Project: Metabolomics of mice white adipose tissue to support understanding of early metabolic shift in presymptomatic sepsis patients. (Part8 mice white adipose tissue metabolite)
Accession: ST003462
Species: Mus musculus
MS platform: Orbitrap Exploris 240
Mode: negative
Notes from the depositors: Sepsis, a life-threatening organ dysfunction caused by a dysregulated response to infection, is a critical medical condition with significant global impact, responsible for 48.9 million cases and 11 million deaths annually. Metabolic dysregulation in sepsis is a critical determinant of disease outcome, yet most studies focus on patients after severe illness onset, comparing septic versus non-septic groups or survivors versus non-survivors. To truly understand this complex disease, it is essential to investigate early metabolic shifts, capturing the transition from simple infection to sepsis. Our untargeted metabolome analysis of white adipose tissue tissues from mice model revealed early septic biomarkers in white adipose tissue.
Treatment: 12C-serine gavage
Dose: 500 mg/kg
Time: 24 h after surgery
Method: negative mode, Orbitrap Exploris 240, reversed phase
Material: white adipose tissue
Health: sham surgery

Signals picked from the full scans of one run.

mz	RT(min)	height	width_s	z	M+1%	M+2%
102.934	9.29	7.1e4	4	-	-	-
325.907	9.29	4.3e4	34	-	-	-
343.893	9.29	3.5e4	14	-	-	-
515.823	9.29	3.3e4	12	-	-	-
678.797	9.29	3.2e4	13	-	-	-
602.765	9.29	2.7e4	15	-	-	-
250.145	9.30	7.5e4	4	-	-	-
622.707	9.30	6.6e4	28	-	-	-
306.908	9.30	4.2e4	19	-	-	-
667.705	9.30	3.8e4	7	-	-	-
123.911	9.30	3.1e4	7	-	-	-
390.873	9.31	4.9e4	4	-	-	-
616.768	9.31	4.0e4	17	-	-	-
539.826	9.31	3.9e4	24	-	-	-
654.806	9.31	3.3e4	30	-	-	-
517.779	9.31	3.3e4	3	-	-	-
371.292	9.32	6.7e4	4	-	-	-
233.890	9.32	4.1e4	34	-	-	-
355.849	9.32	3.7e4	9	-	-	-
611.717	9.32	3.5e4	9	-	-	-
451.808	9.32	3.1e4	27	-	-	-
227.901	9.33	4.4e4	36	-	-	-
184.890	9.33	4.0e4	29	-	-	-
766.695	9.33	3.1e4	8	-	-	-
147.947	9.34	4.8e4	55	-	-	-
127.942	9.34	4.6e4	21	-	-	-
338.874	9.34	3.5e4	14	-	-	-
146.884	9.34	3.4e4	8	-	-	-
171.947	9.34	3.3e4	16	-	-	-
131.944	9.34	3.0e4	8	-	-	-
464.163	9.34	2.8e4	5	-	-	-
204.018	9.35	5.3e4	80	-	-	-
155.897	9.35	4.7e4	57	-	-	-
617.767	9.35	4.2e4	5	-	-	-
318.872	9.35	3.0e4	6	-	-	-
860.679	9.35	2.8e4	5	-	-	-
159.887	9.36	3.2e4	10	-	-	-
199.894	9.36	2.9e4	4	-	-	-
320.834	9.36	2.7e4	5	-	-	-
221.842	9.37	4.2e4	4	-	-	-
